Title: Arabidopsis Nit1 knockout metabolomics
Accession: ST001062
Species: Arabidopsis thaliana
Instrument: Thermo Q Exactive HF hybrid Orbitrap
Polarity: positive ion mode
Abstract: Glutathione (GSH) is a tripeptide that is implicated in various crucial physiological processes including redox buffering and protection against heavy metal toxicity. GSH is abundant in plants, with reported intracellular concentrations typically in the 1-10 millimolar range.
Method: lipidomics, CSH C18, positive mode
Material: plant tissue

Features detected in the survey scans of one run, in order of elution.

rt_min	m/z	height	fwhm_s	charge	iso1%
6.27	766.652	4.5e5	4	1	60
6.28	141.001	4.4e6	46	-	-
6.28	214.102	1.4e6	4	-	-
6.28	159.030	9.2e5	11	-	-
6.28	160.023	6.1e5	3	-	-
6.30	732.667	4.6e6	6	1	58
6.30	800.660	6.7e5	6	-	-
6.30	822.644	4.4e5	3	-	-
6.30	737.622	3.8e6	7	1	57
6.30	907.535	2.5e6	4	1	54
6.30	789.617	1.9e6	4	1	58
6.30	810.602	7.9e5	4	-	-
6.30	666.604	4.5e5	3	1	56
6.31	631.471	2.6e6	4	1	36
6.31	848.273	1.9e6	3	1	78
6.31	552.515	1.8e6	3	1	47
6.31	263.237	8.6e5	3	1	12
6.31	753.618	6.1e5	3	1	58
6.31	866.590	5.9e5	7	1	78
6.32	593.515	2.7e6	3	1	43
6.32	152.632	1.9e6	3	-	-
6.32	152.636	1.3e6	3	-	-
6.32	867.543	1.1e6	3	1	66
6.32	152.883	7.2e5	3	-	-
6.32	153.871	5.4e5	4	-	-
6.32	152.887	5.0e5	3	-	-
6.32	782.645	4.9e5	4	-	-
6.32	129.102	4.6e5	25	-	-
6.33	214.102	1.3e6	9	-	-
6.33	673.456	6.3e5	4	1	32
6.34	683.484	7.2e5	4	1	38
6.35	931.594	5.8e5	3	1	60
6.35	279.153	5.7e5	3	-	-
6.37	214.080	1.6e6	12	-	-
6.38	601.518	4.9e5	3	-	-
6.38	301.141	3.9e6	6	1	19
6.38	436.343	5.1e5	6	1	40
6.39	657.487	4.3e5	3	1	44
6.40	878.670	2.1e6	4	1	52
6.40	856.689	1.9e6	3	1	47
6.40	413.267	9.7e5	5	1	25
6.40	664.589	6.7e5	4	1	49
6.40	852.655	2.3e6	3	1	55
6.40	794.568	1.8e6	3	1	55
6.40	830.673	1.7e6	4	1	49
6.40	798.602	6.2e5	3	1	51
6.40	816.550	4.9e5	3	1	57
6.40	769.487	4.6e5	3	1	36
6.41	866.664	6.5e5	4	1	53
6.43	840.650	1.5e6	4	1	59
6.43	892.608	1.0e6	3	1	44
6.43	870.623	4.3e6	6	1	55
6.43	545.509	2.9e6	4	1	45
6.43	748.661	1.5e6	4	1	53
6.44	891.565	1.2e6	4	-	-
6.45	917.529	2.2e6	6	1	42
6.46	553.518	6.9e5	3	-	-
6.47	214.106	6.0e5	45	-	-
6.48	223.382	2.8e6	3	2	37
6.48	223.632	2.1e6	3	2	17
6.48	223.389	1.8e6	3	2	32
6.48	552.515	1.7e6	4	-	-
6.48	223.639	1.3e6	3	-	-
6.48	980.648	1.2e6	5	1	99
6.48	565.568	1.0e6	4	1	41
6.48	994.666	8.2e5	3	1	66
6.48	894.049	7.0e5	3	-	-
6.48	1000.736	6.6e5	2	1	95
6.48	615.244	6.0e5	3	1	63
6.48	875.571	5.8e5	3	1	48
6.48	662.571	5.2e5	4	1	68
6.49	131.163	1.8e6	10	-	-
6.49	820.551	6.1e5	5	-	-
6.51	862.618	9.6e5	4	1	62
6.52	619.530	5.1e5	3	1	44
6.53	568.428	3.9e6	4	-	-
6.53	880.630	1.0e6	4	1	64
6.53	776.626	4.4e5	3	1	42
6.53	641.513	4.8e6	3	1	43
6.53	781.582	7.4e5	3	1	50
6.53	420.810	6.7e5	4	2	38
6.53	664.589	5.1e5	3	1	48
6.54	854.665	8.7e5	4	1	55
6.54	858.623	7.6e5	5	-	-
6.55	165.128	4.4e6	3	1	10
6.55	696.592	1.7e6	3	1	41
6.55	730.651	9.4e5	7	-	-
6.55	701.549	4.5e5	4	1	46
6.56	737.622	1.9e6	4	1	53
6.56	413.267	1.2e6	9	1	28
6.56	617.603	4.8e5	4	1	38
6.57	679.619	3.2e6	5	-	-
6.57	131.163	1.5e6	2	-	-
6.57	679.432	1.4e6	4	1	63
6.57	782.646	5.1e5	7	-	-
6.59	805.613	7.0e5	4	1	65
6.59	434.825	7.6e5	4	2	55
6.59	846.600	6.7e5	3	1	43
6.59	868.643	6.0e5	3	1	55
6.59	744.207	5.3e5	3	1	74
